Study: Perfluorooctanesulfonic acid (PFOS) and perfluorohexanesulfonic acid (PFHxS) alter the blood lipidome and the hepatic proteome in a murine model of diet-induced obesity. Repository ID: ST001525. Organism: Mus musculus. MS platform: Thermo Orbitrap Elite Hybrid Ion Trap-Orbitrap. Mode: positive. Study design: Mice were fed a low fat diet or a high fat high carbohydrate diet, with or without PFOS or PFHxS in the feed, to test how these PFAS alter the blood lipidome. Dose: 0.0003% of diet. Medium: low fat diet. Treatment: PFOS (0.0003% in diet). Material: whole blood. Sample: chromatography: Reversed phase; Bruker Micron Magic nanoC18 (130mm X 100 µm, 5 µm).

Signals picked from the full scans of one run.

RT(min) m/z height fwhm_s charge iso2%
41.93 552.018 5.5e3 84 - -
41.93 611.166 5.5e3 59 - -
41.93 453.218 4.3e3 33 - -
41.93 367.376 4.1e3 33 - -
41.93 397.117 4.1e3 197 - -
41.93 708.957 4.0e3 79 - -
41.93 575.411 3.9e3 25 - -
41.93 683.007 3.8e3 84 1 -
41.93 567.049 3.1e3 38 - -
41.93 610.595 3.1e3 68 - -
41.93 354.746 3.0e3 25 - -
41.93 463.130 2.8e3 29 - -
41.93 354.632 2.7e3 37 - -
41.93 656.122 2.7e3 55 - -
41.93 460.987 2.4e3 69 - -
41.93 593.596 2.2e3 42 - -
41.93 677.438 2.2e3 53 - -
42.01 799.181 2.4e4 57 1 48
42.01 374.079 1.0e4 94 - -
42.01 375.101 7.7e3 94 - -
42.01 354.337 6.9e3 54 - -
42.01 703.212 6.5e3 76 - -
42.01 895.225 5.2e3 36 - -
42.01 433.046 5.1e3 81 - -
42.01 354.347 4.9e3 41 - -
42.01 449.096 4.8e3 62 - -
42.01 686.945 3.5e3 42 - -
42.01 626.038 2.6e3 58 - -
42.01 354.759 2.5e3 66 - -
42.01 545.078 2.5e3 33 - -
42.01 638.144 2.2e3 21 - -
42.07 417.040 1.6e4 66 - -
42.07 642.417 3.9e3 71 - -
42.07 664.430 3.2e3 80 2 -
42.07 854.246 2.7e3 63 - -
42.07 774.997 2.7e3 29 - -
42.07 1118.282 2.3e3 29 - -
42.07 1229.296 2.3e3 25 - -
42.14 775.479 2.0e4 29 1 -
42.14 731.453 1.9e4 29 1 -
42.14 766.155 1.3e4 41 - -
42.14 885.576 8.4e3 16 1 -
42.14 907.558 7.2e3 39 1 -
42.14 360.066 4.7e3 66 - -
42.14 621.419 4.5e3 25 - -
42.14 814.551 4.0e3 37 - -
42.14 752.482 3.7e3 46 - -
42.14 951.584 3.6e3 33 - -
42.14 929.602 3.3e3 64 - -
42.14 619.097 3.0e3 30 3 -
42.14 769.151 2.8e3 26 - -
42.14 1170.275 2.7e3 81 - -
42.14 355.377 2.7e3 54 - -
42.14 354.614 2.1e3 41 - -
42.14 517.122 2.1e3 29 - -
42.14 1149.323 2.1e3 34 - -
42.21 425.289 4.3e4 17 - -
42.21 797.524 2.0e4 25 1 -
42.21 753.498 1.9e4 25 1 -
42.21 819.505 1.8e4 29 1 -
42.21 469.080 1.6e4 30 - -
42.21 709.471 1.5e4 25 1 -
42.21 631.351 1.4e4 25 1 -
42.21 687.427 1.4e4 29 1 -
42.21 675.377 1.4e4 29 1 -
42.21 841.550 1.3e4 25 1 -
42.21 863.532 1.2e4 29 1 -
42.21 719.404 1.2e4 29 1 -
42.21 587.325 1.1e4 29 1 -
42.21 665.445 7.4e3 33 - -
42.21 643.401 7.3e3 25 - -
42.21 763.430 7.2e3 25 1 -
42.21 467.102 5.4e3 31 - -
42.21 807.457 4.7e3 29 - -
42.21 354.195 4.0e3 33 - -
42.21 543.300 4.0e3 33 - -
42.21 686.443 4.0e3 69 - -
42.21 529.138 3.4e3 50 - -
42.21 471.078 3.0e3 25 - -
42.21 730.971 2.8e3 62 - -
42.21 383.044 2.4e3 88 - -
42.28 354.621 2.4e3 66 - -
42.35 485.112 9.6e3 38 1 -
42.35 354.663 2.3e3 37 - -
42.37 428.528 1.5e3 33 - -
42.49 691.458 1.4e4 25 1 -
42.49 647.432 1.3e4 16 - -
42.49 735.484 1.2e4 16 1 -
42.49 779.511 7.0e3 33 1 -
42.49 823.537 5.5e3 45 - -
42.49 669.476 4.8e3 16 - -
42.49 713.502 4.7e3 16 - -
42.49 757.529 3.9e3 12 - -
42.49 355.354 3.5e3 29 - -
42.49 354.783 3.5e3 25 - -
42.49 370.241 3.4e3 33 - -
42.49 501.376 2.8e3 15 - -
42.49 354.547 2.4e3 20 - -
42.49 354.811 2.2e3 29 - -
42.49 1171.275 2.2e3 20 - -
42.49 355.593 2.2e3 33 - -
42.55 515.354 1.0e4 12 - -
42.55 559.380 8.8e3 16 - -
42.55 555.175 4.9e3 25 - -
42.55 537.149 4.6e3 20 - -
42.55 376.094 4.4e3 65 - -
42.55 355.396 4.2e3 20 - -
42.55 699.450 3.7e3 77 - -
42.55 537.226 3.5e3 33 - -
42.55 354.625 3.4e3 15 - -
42.55 355.496 3.1e3 29 - -
42.55 354.740 3.0e3 21 - -
42.55 354.706 3.0e3 28 - -
42.55 428.740 3.0e3 83 - -
42.55 355.452 3.0e3 44 - -
42.55 523.132 2.9e3 25 - -
42.55 355.431 2.9e3 53 - -
42.55 354.647 2.8e3 94 - -
42.55 1266.320 2.6e3 29 - -
42.55 355.517 2.6e3 62 - -
42.55 355.366 2.6e3 29 - -
42.55 355.418 2.3e3 33 - -
42.55 610.985 2.2e3 91 - -
42.55 429.656 2.1e3 33 - -
42.55 355.371 2.0e3 16 - -
42.55 1025.215 1.9e3 20 - -
42.55 411.133 1.8e3 20 - -
42.55 799.216 1.8e3 25 - -
42.62 354.799 2.2e3 38 - -
42.69 354.602 2.8e3 37 - -
42.69 354.642 2.2e3 17 - -
42.77 436.172 5.5e3 24 - -
42.77 498.118 4.5e3 17 - -
42.77 596.586 3.8e3 36 - -
42.77 429.702 2.8e3 29 - -
42.77 354.754 2.3e3 29 - -
42.77 355.381 2.3e3 21 - -
42.77 354.777 1.9e3 33 - -
42.77 535.006 1.8e3 54 - -
43.04 369.352 1.8e4 103 - -
43.04 601.309 4.4e3 21 - -
43.04 570.192 3.2e3 21 - -
43.11 639.627 2.6e4 87 1 10
43.11 788.615 1.3e4 73 - -
43.11 734.567 1.2e4 86 - -
43.11 786.599 1.1e4 73 - -
43.11 609.591 6.0e3 54 - -
43.11 413.324 4.2e3 17 - -
43.11 691.713 3.1e3 54 - -
43.11 399.399 2.0e3 20 - -
43.11 429.790 1.8e3 33 - -
43.18 689.156 3.9e4 83 1 -
43.18 765.154 2.8e4 54 1 44
43.18 758.567 1.9e4 73 - -
43.18 383.331 1.7e4 70 1 -
43.18 401.021 1.4e4 104 1 21
43.18 810.598 1.3e4 69 - -
43.18 759.485 1.3e4 21 1 -
43.18 803.511 1.3e4 33 1 -
43.18 825.555 1.1e4 29 - -
43.18 781.528 1.1e4 33 1 -
43.18 1080.260 9.1e3 91 - -
43.18 847.536 9.0e3 33 1 -
43.18 562.142 7.7e3 41 - -
43.18 715.458 7.7e3 46 - -
43.18 806.567 7.6e3 69 - -
43.18 737.503 7.5e3 33 - -
43.18 669.153 7.3e3 16 - -
43.18 619.096 5.2e3 42 - -
43.18 869.581 5.1e3 50 - -
43.18 693.477 5.1e3 37 - -
43.18 409.115 5.0e3 29 - -
43.18 671.432 4.9e3 37 - -
43.18 705.188 4.8e3 17 - -
43.18 457.083 4.5e3 243 - -
43.18 1004.508 4.4e3 20 1 -
43.18 385.235 4.1e3 20 - -
43.18 429.440 3.6e3 74 - -
43.18 935.589 3.6e3 25 - -
43.18 787.503 3.5e3 71 - -
43.18 981.276 3.4e3 83 - -
43.18 732.552 3.2e3 45 - -
43.18 913.608 3.1e3 33 - -
43.18 714.090 2.9e3 49 - -
43.18 478.997 2.8e3 78 - -
43.18 493.014 2.7e3 91 - -
43.18 501.376 2.5e3 29 - -
43.18 686.945 2.5e3 29 - -
43.18 664.932 2.4e3 86 - -
43.18 429.713 2.4e3 62 - -
43.25 365.320 6.7e3 41 - -
43.25 721.463 4.4e3 49 - -
43.25 457.350 2.6e3 66 - -
43.31 611.166 1.1e4 61 1 38
43.31 891.562 6.8e3 25 1 -
43.31 587.326 6.2e3 70 - -
43.31 743.476 5.9e3 41 2 -
43.31 593.567 5.0e3 46 - -
43.31 765.490 4.1e3 49 2 -
43.31 875.178 3.6e3 95 - -
43.31 1076.303 3.4e3 103 - -
43.31 361.031 3.3e3 58 - -
43.31 1302.316 3.1e3 50 - -
43.31 877.177 2.9e3 33 - -
43.31 399.326 2.9e3 37 - -
43.31 699.952 2.8e3 58 - -
43.31 355.598 2.8e3 95 - -
43.31 693.153 2.5e3 50 - -
43.31 1155.277 2.4e3 29 - -
43.38 631.352 9.0e3 57 - -
43.38 478.189 5.9e3 74 - -
43.38 543.300 3.9e3 57 - -
43.38 676.382 3.1e3 41 - -
43.38 597.151 3.0e3 20 - -
43.38 476.039 2.9e3 78 - -
43.38 679.155 2.7e3 37 - -
43.38 809.516 2.4e3 29 - -
43.45 631.438 6.4e3 17 - -
43.45 829.526 4.1e3 25 - -
43.45 721.965 3.3e3 62 - -
43.45 355.394 2.9e3 20 - -
43.45 1171.274 2.7e3 37 - -
43.52 353.267 1.6e4 25 - -
43.52 719.490 1.0e4 25 1 -
43.52 763.516 9.9e3 25 1 -
43.52 675.463 9.9e3 25 - -
43.52 759.571 8.6e3 86 - -
43.52 807.543 8.3e3 45 - -
43.52 851.569 7.4e3 29 1 -
43.52 587.411 5.6e3 29 - -
43.52 543.385 4.2e3 17 - -
43.52 420.031 2.8e3 41 - -
43.52 987.210 2.7e3 54 - -
43.52 1025.216 2.5e3 33 - -
43.52 354.690 2.3e3 49 - -
43.59 726.212 3.1e3 69 - -
43.66 483.133 2.0e4 29 1 -
43.66 691.155 1.6e4 66 - -
43.66 366.373 9.4e3 90 - -
43.66 719.404 9.0e3 53 1 -
43.66 453.219 6.4e3 21 - -
43.66 895.595 5.6e3 37 - -
43.66 603.156 4.8e3 86 - -
43.66 807.457 4.1e3 53 - -
43.66 784.184 4.0e3 82 - -
43.66 421.992 3.3e3 78 - -
43.66 1025.235 3.2e3 73 - -
43.66 729.159 3.1e3 46 - -
43.66 550.627 3.0e3 54 - -
43.66 1266.320 3.0e3 78 - -
43.73 688.197 1.4e4 70 - -
43.73 453.140 7.8e3 21 - -
43.73 569.401 7.7e3 32 - -
43.80 745.505 6.2e3 28 - -
43.80 789.531 5.5e3 28 - -
43.80 833.557 4.3e3 33 - -
43.80 1169.275 2.9e3 58 - -
43.80 767.550 2.6e3 33 - -
43.80 753.612 2.4e3 29 - -
43.80 428.495 1.9e3 41 - -
43.87 539.242 9.3e3 20 - -
43.87 601.309 5.3e3 45 1 -
43.87 549.057 3.9e3 99 - -
43.87 858.184 3.6e3 78 - -
43.87 471.136 2.4e3 49 - -
43.87 787.108 2.3e3 28 - -
43.94 411.133 8.5e3 37 - -
43.94 858.203 8.1e3 91 - -
43.94 619.133 2.4e3 33 - -
44.01 373.103 4.1e4 116 - -
44.01 370.355 5.2e3 103 - -
44.01 354.347 5.0e3 58 - -
44.01 385.235 4.9e3 24 - -
44.01 428.737 4.7e3 37 - -
44.01 699.056 3.7e3 82 - -
44.01 948.447 3.3e3 29 - -
44.01 807.571 3.0e3 41 - -
44.01 367.336 3.0e3 91 - -
44.01 1024.216 2.7e3 32 - -
44.01 469.329 2.6e3 16 - -
44.01 693.141 2.2e3 29 - -
44.20 429.738 3.1e3 30 - -
44.20 429.623 2.7e3 54 - -
44.20 354.623 2.1e3 41 - -
44.27 397.274 1.3e4 21 - -
44.27 428.389 3.0e3 26 - -
44.27 354.630 2.8e3 41 - -
44.27 355.459 2.5e3 21 - -
44.27 428.456 2.1e3 24 - -
44.35 363.250 2.1e4 17 - -
44.35 354.674 3.1e3 50 - -
44.42 629.193 2.6e4 30 1 27
44.42 389.112 1.2e4 30 - -
44.42 427.923 8.5e3 50 - -
44.42 414.057 3.8e3 108 - -
44.42 355.339 3.7e3 46 - -
44.42 354.608 3.7e3 108 - -
44.42 428.475 3.4e3 71 - -
44.42 355.503 3.2e3 62 - -
44.42 429.564 3.1e3 30 - -
44.42 428.554 3.1e3 54 - -
44.42 355.520 2.5e3 58 - -
44.42 428.697 2.0e3 30 - -
44.49 375.095 2.4e4 112 - -
44.49 354.191 7.9e3 17 - -
44.49 354.611 5.9e3 13 - -
44.49 450.114 4.5e3 133 - -
44.49 354.820 4.3e3 26 - -
44.49 428.609 4.2e3 34 - -
44.49 649.122 4.1e3 26 - -
44.49 355.427 3.8e3 26 - -
44.49 355.477 3.5e3 62 - -
44.49 354.698 3.4e3 33 - -
44.49 355.434 3.3e3 75 - -
44.49 429.460 3.2e3 30 - -
44.49 429.720 3.0e3 26 - -
44.49 354.789 2.9e3 26 - -
44.49 354.599 2.6e3 41 - -
44.49 354.592 2.6e3 34 - -
44.49 428.592 2.4e3 34 - -
44.49 355.567 2.2e3 30 - -
44.49 428.722 2.1e3 21 - -
44.49 873.552 2.0e3 34 - -
44.56 355.466 3.2e3 37 - -
44.70 593.567 6.5e3 17 - -
44.70 829.526 4.7e3 70 - -
44.70 428.739 4.5e3 29 - -
44.77 856.205 4.4e4 20 1 29
44.77 685.186 3.0e4 16 - -
44.77 851.249 2.7e4 20 1 -
44.77 639.627 2.2e4 37 1 -
44.77 1024.237 1.7e4 16 - -
44.77 759.484 1.2e4 25 1 -
44.77 802.178 1.1e4 20 - -
44.77 715.458 9.3e3 25 - -
44.77 762.588 8.9e3 25 - -
44.77 757.492 8.1e3 29 2 -
44.77 787.603 7.7e3 145 - -
44.77 876.179 7.3e3 37 1 -
44.77 694.116 7.1e3 20 - -
44.77 932.202 6.5e3 16 - -
44.77 780.008 6.4e3 20 - -
44.77 699.056 6.4e3 75 - -
44.77 671.432 5.8e3 20 - -
44.77 789.532 5.5e3 29 - -
44.77 402.988 5.5e3 37 - -
44.77 875.178 5.1e3 29 - -
44.77 536.966 5.1e3 108 - -
44.77 766.155 4.8e3 25 - -
44.77 536.164 4.7e3 129 - -
44.77 400.005 4.5e3 141 - -
44.77 429.438 4.5e3 50 - -
44.77 723.141 4.3e3 33 - -
44.77 404.979 4.2e3 166 - -
44.77 429.704 4.2e3 91 - -
44.77 802.021 4.0e3 50 - -
44.77 421.993 3.9e3 29 - -
44.77 429.554 3.9e3 83 - -
44.77 735.981 3.7e3 46 - -
44.77 429.790 3.7e3 33 - -
44.77 726.212 3.6e3 20 - -
44.84 737.502 1.3e4 29 - -
44.84 381.298 1.2e4 20 - -
44.84 781.528 9.1e3 33 - -
44.84 693.477 6.1e3 25 - -
44.84 435.085 4.4e3 38 - -
44.84 715.088 4.1e3 25 - -
44.84 601.309 3.5e3 33 - -
44.84 367.300 3.1e3 37 - -
44.84 571.185 3.0e3 20 - -
44.84 428.619 2.4e3 33 - -
44.90 417.040 1.8e4 208 - -
44.90 354.346 6.1e3 182 - -
44.90 384.041 4.2e3 55 - -
44.90 487.075 4.1e3 41 - -
44.90 361.060 3.1e3 91 - -
44.90 804.513 3.1e3 33 - -
44.90 397.383 3.0e3 37 - -
44.97 469.117 8.1e3 33 - -
45.04 825.555 9.4e3 37 1 -
45.04 847.536 6.1e3 33 - -
45.11 631.352 1.2e4 62 - -
45.11 354.337 9.2e3 141 - -
45.11 869.582 8.3e3 29 - -
45.11 370.121 8.2e3 125 - -
45.11 362.341 7.9e3 21 - -
45.11 475.039 7.8e3 174 - -
45.11 435.078 7.7e3 199 - -
45.11 587.326 7.1e3 46 - -
45.11 891.562 5.7e3 33 - -
45.11 913.607 5.0e3 17 - -
45.11 512.177 4.5e3 41 - -
45.11 443.140 4.1e3 70 - -
45.11 515.412 4.0e3 37 - -
45.11 429.620 3.4e3 21 - -
45.11 543.300 3.2e3 25 - -
45.18 369.086 1.1e4 79 - -
45.25 587.411 2.9e3 37 - -
45.32 783.165 4.3e4 50 1 45
45.32 354.347 5.0e3 25 - -
